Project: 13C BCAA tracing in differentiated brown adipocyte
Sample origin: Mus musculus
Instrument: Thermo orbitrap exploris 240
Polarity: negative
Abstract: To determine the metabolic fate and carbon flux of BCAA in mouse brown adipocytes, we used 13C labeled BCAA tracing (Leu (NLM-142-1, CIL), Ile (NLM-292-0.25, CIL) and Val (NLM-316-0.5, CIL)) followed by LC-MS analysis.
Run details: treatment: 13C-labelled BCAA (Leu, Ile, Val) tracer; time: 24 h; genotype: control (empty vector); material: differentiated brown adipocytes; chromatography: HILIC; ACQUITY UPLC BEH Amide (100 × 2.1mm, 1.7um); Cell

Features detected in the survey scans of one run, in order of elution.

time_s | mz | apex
309 | 300.094 | 1.5e5
309 | 538.157 | 1.3e5
309 | 300.028 | 1.2e5
309 | 333.100 | 1.2e5
309 | 495.173 | 1.2e5
309 | 541.199 | 1.1e5
309 | 437.182 | 1.1e5
309 | 360.115 | 1.1e5
309 | 182.989 | 1.0e5
309 | 522.179 | 1.0e5
309 | 298.030 | 9.8e4
309 | 519.205 | 8.2e4
310 | 155.002 | 6.8e5
310 | 276.062 | 6.5e5
310 | 278.059 | 2.0e5
310 | 292.036 | 1.4e5
310 | 364.124 | 1.2e5
310 | 242.078 | 1.1e5
310 | 306.131 | 1.1e5
310 | 316.072 | 9.2e4
310 | 194.046 | 8.6e4
310 | 352.048 | 7.8e4
311 | 272.062 | 3.3e5
311 | 245.043 | 2.3e5
311 | 203.023 | 2.1e5
311 | 179.038 | 1.7e5
311 | 308.056 | 1.5e5
311 | 247.040 | 1.1e5
311 | 358.065 | 8.8e4
312 | 428.177 | 3.2e5
312 | 458.096 | 9.3e4
312 | 363.140 | 7.8e4
313 | 155.002 | 7.1e5
313 | 203.074 | 6.9e5
313 | 332.097 | 6.8e5
313 | 446.203 | 3.5e5
313 | 316.081 | 2.1e5
313 | 109.305 | 1.0e5
313 | 617.186 | 9.1e4
313 | 201.007 | 7.8e4
314 | 300.107 | 1.1e6
314 | 322.077 | 9.7e5
314 | 88.040 | 8.9e5
314 | 203.085 | 4.2e5
314 | 283.103 | 3.7e5
314 | 244.100 | 2.8e5
314 | 376.092 | 2.8e5
314 | 157.123 | 1.4e5
314 | 201.071 | 1.2e5
314 | 165.075 | 1.2e5
314 | 372.177 | 9.8e4
314 | 480.166 | 9.3e4
314 | 392.068 | 8.8e4
314 | 549.174 | 8.3e4
314 | 398.083 | 7.5e4
314 | 160.062 | 8.2e5
314 | 135.104 | 6.9e5
314 | 119.035 | 6.5e5
314 | 182.032 | 4.9e5
314 | 382.109 | 2.0e5
314 | 278.119 | 2.0e5
314 | 212.091 | 9.8e4
314 | 369.133 | 9.7e4
315 | 222.135 | 4.4e5
315 | 216.088 | 4.1e5
315 | 162.982 | 2.5e5
315 | 294.097 | 1.8e5
315 | 318.104 | 9.0e4
315 | 376.099 | 7.9e4
316 | 223.020 | 8.7e4
317 | 115.004 | 8.8e5
317 | 219.978 | 1.5e5
318 | 283.078 | 7.7e5
318 | 197.043 | 4.5e5
318 | 256.060 | 2.1e5
318 | 187.042 | 1.9e5
319 | 172.958 | 1.2e5
319 | 259.094 | 1.1e5
319 | 92.034 | 7.3e5
319 | 307.112 | 5.2e5
319 | 351.102 | 3.5e5
319 | 124.984 | 3.1e5
319 | 279.058 | 2.7e5
319 | 306.077 | 2.1e5
319 | 354.074 | 1.6e5
319 | 91.031 | 1.5e5
319 | 184.032 | 1.3e5
319 | 357.048 | 1.3e5
319 | 252.039 | 1.3e5
319 | 238.083 | 1.1e5
319 | 254.036 | 8.4e4
320 | 119.035 | 3.9e5
320 | 335.067 | 2.8e5
320 | 119.947 | 1.8e5
320 | 192.959 | 1.2e5
320 | 185.013 | 1.1e5
320 | 308.048 | 1.0e5
320 | 330.030 | 9.9e4
322 | 233.021 | 2.4e5
322 | 388.036 | 9.3e4
